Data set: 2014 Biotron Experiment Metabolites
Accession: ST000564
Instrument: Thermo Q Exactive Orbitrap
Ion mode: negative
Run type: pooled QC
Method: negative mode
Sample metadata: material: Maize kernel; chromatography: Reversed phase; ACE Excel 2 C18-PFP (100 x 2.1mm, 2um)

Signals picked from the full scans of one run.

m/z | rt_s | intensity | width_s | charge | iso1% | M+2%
314.0965 | 49 | 3.1e5 | 2 | - | - | -
219.0521 | 49 | 1.9e5 | 2 | - | - | -
386.1300 | 49 | 1.7e5 | 2 | - | - | -
388.1457 | 49 | 1.6e5 | 2 | - | - | -
399.1312 | 49 | 1.6e5 | 3 | - | - | -
275.1245 | 49 | 1.5e5 | 2 | - | - | -
265.9942 | 49 | 1.1e5 | 3 | - | - | -
281.9693 | 49 | 4.6e5 | 3 | - | - | -
151.0610 | 49 | 3.6e5 | 4 | - | - | -
325.0950 | 49 | 2.8e5 | 2 | - | - | -
390.9920 | 49 | 2.5e5 | 3 | - | - | -
214.0203 | 49 | 2.2e5 | 3 | - | - | -
221.9752 | 49 | 2.2e5 | 3 | - | - | -
356.1195 | 49 | 1.5e5 | 2 | - | - | -
315.0681 | 49 | 1.2e5 | 2 | - | - | -
554.0193 | 49 | 1.1e5 | 1 | - | - | -
175.0469 | 49 | 4.1e5 | 3 | - | - | -
116.9829 | 49 | 3.8e5 | 6 | - | - | -
490.1765 | 49 | 3.7e5 | 2 | - | - | -
302.1003 | 49 | 3.6e5 | 2 | - | - | -
197.0663 | 49 | 3.6e5 | 3 | - | - | -
273.9972 | 49 | 3.4e5 | 3 | - | - | -
594.0848 | 49 | 3.0e5 | 2 | - | - | -
571.1283 | 49 | 2.8e5 | 3 | - | - | -
416.1407 | 49 | 2.7e5 | 3 | - | - | -
345.1032 | 49 | 2.5e5 | 2 | - | - | -
117.0193 | 49 | 2.4e5 | 3 | - | - | -
681.1145 | 49 | 2.3e5 | 1 | - | - | -
403.1475 | 49 | 1.9e5 | 1 | - | - | -
250.0929 | 49 | 1.9e5 | 3 | - | - | -
141.0195 | 49 | 1.3e5 | 2 | - | - | -
175.0248 | 49 | 1.3e5 | 1 | - | - | -
433.1195 | 49 | 1.2e5 | 3 | - | - | -
448.0254 | 49 | 1.2e5 | 3 | - | - | -
371.0082 | 49 | 1.2e5 | 2 | - | - | -
303.9516 | 49 | 6.0e4 | 3 | - | - | -
110.0245 | 49 | 5.5e4 | 3 | - | - | -
323.0790 | 50 | 4.4e5 | 2 | - | - | -
545.0066 | 50 | 2.3e5 | 3 | - | - | -
258.0231 | 50 | 2.1e5 | 3 | - | - | -
580.0676 | 50 | 1.9e5 | 2 | - | - | -
632.0389 | 50 | 1.7e5 | 2 | - | - | -
322.0819 | 50 | 1.6e5 | 2 | - | - | -
162.0770 | 50 | 1.4e5 | 3 | - | - | -
133.0142 | 50 | 1.4e5 | 5 | - | - | -
431.0361 | 50 | 1.2e5 | 2 | - | - | -
163.0248 | 50 | 1.2e5 | 3 | - | - | -
97.0290 | 50 | 9.0e4 | 3 | - | - | -
168.0274 | 50 | 3.7e5 | 3 | - | - | -
493.0365 | 50 | 3.6e5 | 2 | - | - | -
441.1012 | 50 | 2.7e5 | 5 | - | - | -
486.1940 | 50 | 1.9e5 | 1 | - | - | -
374.0933 | 50 | 1.8e5 | 2 | - | - | -
204.0041 | 50 | 1.8e5 | 3 | - | - | -
164.0385 | 50 | 1.5e5 | 2 | - | - | -
268.0860 | 50 | 1.4e5 | 2 | - | - | -
443.1519 | 50 | 1.3e5 | 2 | - | - | -
73.0287 | 50 | 1.3e5 | 3 | - | - | -
256.0591 | 50 | 1.2e5 | 2 | - | - | -
339.1099 | 50 | 1.2e5 | 2 | - | - | -
564.0928 | 50 | 1.1e5 | 1 | - | - | -
354.1517 | 50 | 1.1e5 | 2 | - | - | -
272.0650 | 50 | 1.0e5 | 1 | - | - | -
616.0648 | 50 | 9.2e4 | 2 | - | - | -
719.0709 | 50 | 9.2e4 | 1 | - | - | -
90.9918 | 50 | 4.9e4 | 5 | - | - | -
389.1305 | 50 | 4.8e5 | 2 | 1 | 16 | -
315.0924 | 50 | 4.1e5 | 2 | - | - | -
343.1245 | 50 | 3.9e5 | 3 | - | - | -
174.9558 | 50 | 3.3e5 | 2 | - | - | -
425.0914 | 50 | 2.5e5 | 3 | - | - | -
379.1007 | 50 | 2.4e5 | 2 | - | - | -
131.0826 | 50 | 2.2e5 | 2 | - | - | -
212.9205 | 50 | 2.0e5 | 2 | - | - | -
317.1086 | 50 | 1.7e5 | 2 | - | - | -
309.0225 | 50 | 1.6e5 | 2 | - | - | -
430.1564 | 50 | 1.5e5 | 3 | - | - | -
187.9963 | 50 | 1.4e5 | 2 | - | - | -
238.8915 | 50 | 1.4e5 | 2 | - | - | -
236.0148 | 50 | 1.4e5 | 3 | - | - | -
309.0998 | 50 | 1.3e5 | 2 | - | - | -
344.1016 | 50 | 1.3e5 | 1 | - | - | -
525.0267 | 50 | 1.2e5 | 2 | - | - | -
220.0824 | 50 | 9.3e4 | 2 | - | - | -
280.1034 | 50 | 8.5e4 | 2 | - | - | -
351.9246 | 50 | 7.8e4 | 3 | - | - | -
159.9790 | 50 | 6.7e4 | 1 | - | - | -
78.9585 | 51 | 4.9e5 | 5 | - | - | -
187.1200 | 51 | 2.8e5 | 1 | - | - | -
213.0171 | 51 | 2.5e5 | 2 | - | - | -
126.9439 | 51 | 2.5e5 | 3 | - | - | -
299.1173 | 51 | 1.9e5 | 2 | - | - | -
83.0245 | 51 | 1.9e5 | 3 | - | - | -
172.9494 | 51 | 1.7e5 | 2 | - | - | -
120.0123 | 51 | 1.7e5 | 3 | - | - | -
211.0013 | 51 | 1.7e5 | 2 | - | - | -
253.0116 | 51 | 1.5e5 | 1 | - | - | -
196.9467 | 51 | 1.5e5 | 2 | - | - | -
156.9753 | 51 | 1.2e5 | 1 | - | - | -
110.9697 | 51 | 1.0e5 | 3 | - | - | -
